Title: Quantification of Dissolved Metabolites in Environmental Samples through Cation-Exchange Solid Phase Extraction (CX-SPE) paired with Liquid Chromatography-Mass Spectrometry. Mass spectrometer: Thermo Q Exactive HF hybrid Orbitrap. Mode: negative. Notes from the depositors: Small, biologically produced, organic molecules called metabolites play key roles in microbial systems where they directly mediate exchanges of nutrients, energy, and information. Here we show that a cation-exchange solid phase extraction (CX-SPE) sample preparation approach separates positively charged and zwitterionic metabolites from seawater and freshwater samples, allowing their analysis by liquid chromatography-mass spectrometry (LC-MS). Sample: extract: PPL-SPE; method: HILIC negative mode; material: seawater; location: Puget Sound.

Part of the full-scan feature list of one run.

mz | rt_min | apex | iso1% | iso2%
100.960 | 10.09 | 3.7e4 | - | -
199.061 | 10.11 | 9.4e4 | - | -
255.100 | 10.11 | 5.6e4 | - | -
94.997 | 10.11 | 5.4e4 | - | -
199.074 | 10.11 | 5.3e4 | - | -
115.014 | 10.11 | 4.5e4 | - | -
237.041 | 10.11 | 4.1e4 | - | -
239.056 | 10.11 | 4.1e4 | - | -
207.030 | 10.12 | 2.1e5 | - | -
163.039 | 10.12 | 7.2e4 | - | -
339.121 | 10.12 | 6.5e4 | - | -
195.066 | 10.12 | 5.2e4 | - | -
170.046 | 10.12 | 3.9e4 | - | -
295.083 | 10.12 | 3.8e4 | - | -
79.956 | 10.14 | 2.0e5 | - | -
61.002 | 10.14 | 8.4e4 | - | -
148.062 | 10.14 | 6.7e4 | - | -
132.019 | 10.14 | 5.8e4 | - | -
93.019 | 10.14 | 5.4e4 | - | -
172.070 | 10.14 | 4.7e4 | - | -
82.960 | 10.14 | 4.6e4 | - | -
172.051 | 10.14 | 4.6e4 | - | -
121.059 | 10.14 | 4.3e4 | - | -
93.028 | 10.14 | 3.7e4 | - | -
113.023 | 10.14 | 3.7e4 | - | -
187.081 | 10.14 | 3.7e4 | - | -
214.081 | 10.15 | 1.8e5 | - | -
95.975 | 10.15 | 1.2e5 | - | -
68.024 | 10.15 | 5.9e4 | - | -
95.984 | 10.15 | 3.7e4 | - | -
211.280 | 10.17 | 5.1e4 | - | -
182.046 | 10.17 | 4.8e4 | - | -
145.983 | 10.17 | 3.9e4 | - | -
207.089 | 10.17 | 3.7e4 | - | -
128.034 | 10.19 | 6.2e4 | - | -
227.465 | 10.19 | 4.9e4 | - | -
273.062 | 10.19 | 4.1e4 | - | -
285.062 | 10.20 | 5.5e4 | - | -
99.044 | 10.22 | 1.6e5 | - | -
203.056 | 10.22 | 1.6e5 | - | -
212.019 | 10.22 | 4.8e4 | - | -
137.071 | 10.22 | 4.2e4 | - | -
127.075 | 10.22 | 4.1e4 | - | -
148.112 | 10.22 | 4.0e4 | - | -
209.046 | 10.22 | 3.7e4 | - | -
212.132 | 10.23 | 5.4e4 | - | -
94.997 | 10.23 | 5.2e4 | - | -
154.087 | 10.23 | 3.8e4 | - | -
357.120 | 10.23 | 3.8e4 | - | -
158.016 | 10.23 | 3.7e4 | - | -
337.093 | 10.23 | 3.6e4 | - | -
125.023 | 10.23 | 3.6e4 | - | -
210.059 | 10.25 | 1.3e5 | - | -
61.115 | 10.26 | 2.0e5 | - | -
143.071 | 10.26 | 7.0e4 | - | -
177.041 | 10.26 | 4.9e4 | - | -
212.874 | 10.26 | 4.8e4 | - | -
97.003 | 10.26 | 4.3e4 | - | -
93.018 | 10.26 | 4.2e4 | - | -
355.099 | 10.26 | 4.1e4 | - | -
98.966 | 10.28 | 4.0e4 | - | -
231.051 | 10.30 | 6.9e4 | - | -
94.962 | 10.30 | 6.2e4 | - | -
211.912 | 10.30 | 5.1e4 | - | -
157.011 | 10.30 | 4.6e4 | - | -
217.108 | 10.30 | 4.3e4 | - | -
61.017 | 10.31 | 1.7e5 | - | -
213.040 | 10.31 | 6.5e4 | - | -
235.122 | 10.31 | 5.0e4 | - | -
287.078 | 10.31 | 4.7e4 | - | -
94.931 | 10.31 | 4.5e4 | - | -
329.089 | 10.31 | 4.0e4 | - | -
61.036 | 10.33 | 5.9e4 | - | -
171.102 | 10.33 | 3.9e4 | - | -
353.125 | 10.34 | 4.1e4 | - | -
215.056 | 10.36 | 1.5e5 | - | -
212.017 | 10.36 | 5.8e4 | - | -
156.951 | 10.36 | 3.6e4 | - | -
141.001 | 10.37 | 1.1e5 | - | -
195.030 | 10.39 | 8.5e4 | - | -
134.972 | 10.39 | 7.3e4 | - | -
84.044 | 10.39 | 5.0e4 | - | -
327.073 | 10.39 | 4.9e4 | - | -
273.062 | 10.39 | 4.4e4 | - | -
275.078 | 10.39 | 4.1e4 | - | -
108.995 | 10.39 | 3.8e4 | - | -
281.067 | 10.39 | 3.8e4 | - | -
61.003 | 10.41 | 1.1e5 | - | -
61.027 | 10.41 | 6.3e4 | - | -
151.039 | 10.41 | 4.3e4 | - | -
139.006 | 10.44 | 1.8e5 | - | -
377.984 | 10.44 | 5.8e4 | - | -
197.045 | 10.47 | 4.4e4 | - | -
169.025 | 10.49 | 1.2e5 | - | -
165.040 | 10.49 | 7.7e4 | - | -
112.051 | 10.49 | 3.9e4 | - | -
473.284 | 10.50 | 5.9e4 | - | -
94.997 | 10.50 | 5.1e4 | - | -
255.052 | 10.50 | 4.7e4 | - | -
61.010 | 10.50 | 4.7e4 | - | -
136.862 | 10.50 | 3.8e4 | - | -
219.089 | 10.52 | 5.6e4 | - | -
212.134 | 10.52 | 4.8e4 | - | -
149.083 | 10.52 | 4.3e4 | - | -
560.877 | 10.52 | 4.3e4 | - | -
149.054 | 10.52 | 4.1e4 | - | -
337.907 | 10.53 | 1.3e5 | - | -
200.094 | 10.55 | 1.1e5 | - | -
243.051 | 10.55 | 6.4e4 | - | -
128.034 | 10.55 | 6.0e4 | - | -
95.984 | 10.55 | 5.0e4 | - | -
136.991 | 10.55 | 4.5e4 | - | -
87.019 | 10.56 | 6.8e4 | - | -
95.028 | 10.56 | 4.0e4 | - | -
94.040 | 10.58 | 5.5e4 | - | -
172.051 | 10.58 | 4.6e4 | - | -
148.062 | 10.58 | 4.6e4 | - | -
61.002 | 10.60 | 6.6e4 | - | -
76.987 | 10.60 | 6.0e4 | - | -
61.027 | 10.60 | 5.8e4 | - | -
117.020 | 10.60 | 4.9e4 | - | -
223.025 | 10.60 | 4.8e4 | - | -
141.066 | 10.60 | 4.1e4 | - | -
69.008 | 10.61 | 9.0e4 | - | -
135.030 | 10.61 | 6.1e4 | - | -
104.024 | 10.61 | 5.8e4 | - | -
108.032 | 10.61 | 4.4e4 | - | -
157.011 | 10.61 | 3.8e4 | - | -
108.045 | 10.61 | 3.8e4 | - | -
61.011 | 10.61 | 3.6e4 | - | -
122.071 | 10.63 | 4.8e4 | - | -
123.067 | 10.63 | 4.4e4 | - | -
113.060 | 10.63 | 4.0e4 | - | -
109.051 | 10.63 | 3.8e4 | - | -
167.053 | 10.64 | 6.4e4 | - | -
179.035 | 10.64 | 6.1e4 | - | -
78.973 | 10.66 | 6.4e4 | - | -
94.931 | 10.66 | 5.2e4 | - | -
61.017 | 10.68 | 2.6e5 | - | -
61.027 | 10.69 | 7.9e4 | - | -
135.044 | 10.69 | 3.6e4 | - | -
158.035 | 10.71 | 4.8e4 | - | -
160.051 | 10.72 | 1.3e5 | - | -
154.062 | 10.72 | 7.1e4 | - | -
167.053 | 10.72 | 6.3e4 | - | -
219.088 | 10.72 | 4.9e4 | - | -
218.068 | 10.72 | 4.7e4 | - | -
176.065 | 10.72 | 4.2e4 | - | -
164.057 | 10.72 | 4.1e4 | - | -
240.089 | 10.72 | 4.1e4 | - | -
147.056 | 10.72 | 3.8e4 | - | -
149.035 | 10.72 | 3.8e4 | - | -
61.018 | 10.75 | 1.1e5 | - | -
116.034 | 10.75 | 5.7e4 | - | -
153.030 | 10.75 | 5.4e4 | - | -
180.077 | 10.75 | 5.2e4 | - | -
162.030 | 10.75 | 5.1e4 | - | -
178.073 | 10.75 | 4.0e4 | - | -
112.051 | 10.75 | 3.7e4 | - | -
183.030 | 10.79 | 4.8e4 | - | -
215.093 | 10.80 | 1.7e5 | - | -
79.956 | 10.80 | 1.2e5 | - | -
312.012 | 10.80 | 9.4e4 | - | -
341.125 | 10.80 | 4.3e4 | - | -
71.013 | 10.82 | 1.4e5 | - | -
61.998 | 10.82 | 6.5e4 | - | -
126.030 | 10.82 | 5.0e4 | - | -
297.154 | 10.82 | 4.4e4 | - | -
370.870 | 10.82 | 4.2e4 | - | -
132.995 | 10.85 | 3.9e4 | - | -
61.003 | 10.88 | 9.8e4 | - | -
61.004 | 10.88 | 5.4e4 | - | -
170.046 | 10.88 | 4.7e4 | - | -
252.101 | 10.88 | 3.9e4 | - | -
121.059 | 10.88 | 3.6e4 | - | -
199.025 | 10.90 | 4.4e4 | - | -
209.009 | 10.90 | 3.8e4 | - | -
226.073 | 10.91 | 4.2e4 | - | -
82.960 | 10.91 | 4.1e4 | - | -
138.019 | 10.93 | 1.4e5 | - | -
94.963 | 10.93 | 5.6e4 | - | -
193.014 | 10.93 | 4.8e4 | - | -
97.065 | 10.93 | 4.8e4 | - | -
136.936 | 10.96 | 8.7e4 | - | -
185.045 | 10.96 | 7.8e4 | - | -
311.902 | 10.96 | 4.0e4 | - | -
61.018 | 10.98 | 9.9e4 | - | -
267.073 | 10.98 | 7.8e4 | - | -
212.132 | 10.98 | 6.0e4 | - | -
167.053 | 10.98 | 4.9e4 | - | -
211.912 | 10.98 | 4.9e4 | - | -
273.062 | 10.98 | 4.1e4 | - | -
95.028 | 10.98 | 4.0e4 | - | -
233.924 | 11.00 | 1.5e5 | - | -
174.962 | 11.00 | 8.5e4 | - | -
94.996 | 11.00 | 5.9e4 | - | -
80.011 | 11.01 | 2.3e5 | - | -
94.029 | 11.01 | 1.4e5 | - | -
300.905 | 11.01 | 5.5e4 | - | -
61.009 | 11.01 | 5.0e4 | - | -
